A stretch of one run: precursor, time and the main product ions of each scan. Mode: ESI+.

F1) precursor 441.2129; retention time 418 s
273.139 = 1.00; 274.143 = 0.32; 158.061 = 0.30; 408.253 = 0.23; 217.072 = 0.22; 340.186 = 0.18; 166.103 = 0.18; 193.096 = 0.18; 380.254 = 0.17; 147.055 = 0.15; 208.136 = 0.15; 410.271 = 0.15; 275.136 = 0.15; 147.125 = 0.15; 121.068 = 0.14; 159.069 = 0.14; 265.059 = 0.14; 398.208 = 0.14; 298.133 = 0.13; 356.183 = 0.13; 101.061 = 0.13; 213.148 = 0.13

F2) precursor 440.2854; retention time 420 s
440.280 = 1.00; 273.136 = 0.75; 274.138 = 0.26; 410.267 = 0.21; 340.192 = 0.14; 380.258 = 0.12; 408.246 = 0.09; 409.255 = 0.08; 305.120 = 0.07; 382.278 = 0.06; 437.240 = 0.06; 210.085 = 0.06; 101.065 = 0.06; 165.099 = 0.06; 273.093 = 0.05; 197.103 = 0.05; 383.219 = 0.05; 266.197 = 0.05; 331.169 = 0.05; 355.072 = 0.05; 199.119 = 0.05; 218.081 = 0.05

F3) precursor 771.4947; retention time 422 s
399.213 = 1.00; 397.199 = 0.74; 400.223 = 0.34; 367.190 = 0.21; 398.200 = 0.21; 569.094 = 0.15; 663.969 = 0.15; 247.217 = 0.15; 437.162 = 0.14; 394.331 = 0.14; 385.188 = 0.14; 177.113 = 0.13; 381.208 = 0.13; 385.240 = 0.12; 518.997 = 0.12; 552.176 = 0.12; 569.336 = 0.12; 286.325 = 0.12; 375.247 = 0.12; 266.164 = 0.12; 273.034 = 0.12; 281.147 = 0.12

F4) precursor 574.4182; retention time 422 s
236.149 = 1.00; 237.154 = 0.54; 556.387 = 0.20; 506.195 = 0.18; 512.299 = 0.18; 572.527 = 0.18; 335.251 = 0.17; 147.084 = 0.17; 277.047 = 0.17; 299.203 = 0.16; 237.105 = 0.16; 239.095 = 0.16; 101.063 = 0.15; 287.325 = 0.15; 457.220 = 0.15; 238.163 = 0.14; 298.212 = 0.14; 318.167 = 0.14; 321.246 = 0.14; 447.253 = 0.14; 490.317 = 0.14; 279.112 = 0.14

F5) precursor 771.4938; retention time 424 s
397.195 = 1.00; 578.701 = 0.52; 306.863 = 0.48; 404.256 = 0.42; 736.424 = 0.39; 135.109 = 0.38; 363.188 = 0.38; 147.076 = 0.37; 419.182 = 0.35; 396.312 = 0.35; 480.796 = 0.35; 421.193 = 0.34; 579.032 = 0.34; 651.316 = 0.34; 368.186 = 0.33; 413.278 = 0.33; 199.133 = 0.32; 267.166 = 0.32; 317.153 = 0.32; 421.232 = 0.32; 431.239 = 0.32; 308.902 = 0.31

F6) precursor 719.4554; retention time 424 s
371.217 = 1.00; 369.199 = 0.92; 445.243 = 0.70; 133.086 = 0.65; 367.188 = 0.58; 177.112 = 0.54; 659.432 = 0.44; 719.458 = 0.44; 557.050 = 0.42; 375.250 = 0.40; 274.225 = 0.38; 361.147 = 0.36; 381.202 = 0.35; 363.120 = 0.35; 425.164 = 0.35; 616.689 = 0.35; 143.004 = 0.34; 184.074 = 0.34; 247.217 = 0.34; 347.147 = 0.34; 375.185 = 0.34; 180.108 = 0.33

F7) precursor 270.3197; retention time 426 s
98.976 = 1.00; 109.101 = 0.64; 143.087 = 0.62; 165.086 = 0.45; 102.964 = 0.40; 168.092 = 0.38; 198.931 = 0.38; 120.021 = 0.37; 176.065 = 0.36; 187.030 = 0.36; 197.016 = 0.36; 138.963 = 0.34; 154.079 = 0.32; 270.316 = 0.32; 107.082 = 0.31; 171.103 = 0.31; 237.098 = 0.31; 119.086 = 0.31; 122.064 = 0.31; 147.961 = 0.31; 204.084 = 0.31; 111.077 = 0.30

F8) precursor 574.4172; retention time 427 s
574.412 = 1.00; 236.150 = 0.66; 556.402 = 0.28; 557.398 = 0.22; 237.157 = 0.11; 291.234 = 0.09; 184.074 = 0.08; 145.114 = 0.07; 141.814 = 0.07; 321.132 = 0.07; 269.226 = 0.07; 413.865 = 0.07; 248.207 = 0.07; 160.092 = 0.06; 167.108 = 0.06; 220.933 = 0.06; 504.272 = 0.06; 557.469 = 0.06; 353.143 = 0.06; 143.080 = 0.06; 165.097 = 0.06; 193.127 = 0.06

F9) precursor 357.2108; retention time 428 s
183.081 = 1.00; 180.093 = 0.53; 175.150 = 0.44; 103.061 = 0.44; 291.116 = 0.43; 181.071 = 0.42; 97.103 = 0.41; 215.137 = 0.41; 132.891 = 0.40; 106.992 = 0.39; 147.115 = 0.39; 166.084 = 0.39; 255.143 = 0.38; 159.079 = 0.38; 171.081 = 0.38; 191.146 = 0.38; 275.199 = 0.38; 295.202 = 0.38; 209.132 = 0.37; 337.291 = 0.37; 250.183 = 0.36; 269.190 = 0.36

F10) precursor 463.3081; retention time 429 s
463.302 = 1.00; 215.089 = 0.09; 365.149 = 0.06; 112.049 = 0.05; 377.199 = 0.05; 461.273 = 0.05; 200.094 = 0.05; 401.260 = 0.05; 327.061 = 0.04; 174.129 = 0.04; 409.145 = 0.04; 199.094 = 0.04; 248.166 = 0.04; 276.955 = 0.04; 241.010 = 0.04; 306.828 = 0.04; 152.941 = 0.04; 200.126 = 0.04; 335.225 = 0.04; 125.022 = 0.04; 420.266 = 0.04; 349.428 = 0.03

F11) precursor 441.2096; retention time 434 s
383.217 = 1.00; 365.210 = 0.95; 157.100 = 0.86; 179.089 = 0.60; 200.151 = 0.60; 160.993 = 0.58; 211.142 = 0.56; 371.164 = 0.55; 316.190 = 0.52; 293.157 = 0.51; 198.140 = 0.49; 261.899 = 0.49; 362.742 = 0.49; 366.196 = 0.49; 115.071 = 0.48; 202.127 = 0.48; 161.116 = 0.47; 281.188 = 0.47; 352.672 = 0.47; 377.154 = 0.47; 298.188 = 0.46; 185.113 = 0.45

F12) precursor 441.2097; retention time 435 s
131.087 = 1.00; 323.196 = 0.96; 185.135 = 0.71; 320.148 = 0.69; 371.169 = 0.63; 423.324 = 0.63; 125.960 = 0.61; 383.220 = 0.61; 132.983 = 0.60; 133.101 = 0.60; 170.114 = 0.60; 178.020 = 0.60; 181.063 = 0.59; 144.917 = 0.58; 252.034 = 0.58; 296.119 = 0.57; 143.002 = 0.55; 289.173 = 0.55; 224.142 = 0.54; 325.139 = 0.54; 439.227 = 0.54; 95.056 = 0.53

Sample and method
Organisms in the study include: Acropora, Porites
Acquired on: maXis
Preparation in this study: Tissue discs extracted in 70% methanol/30% water; Bruker maXis qTOF, water-acetonitrile gradient with 0.1% formic acid, 0.5 ml/min, positive mode data-dependent MS/MS.
Sample: method: maXis qTOF positive mode; extract: 70% methanol; material: coral or algae tissue disc; setting: Starbuck island; transect sample: D
Title: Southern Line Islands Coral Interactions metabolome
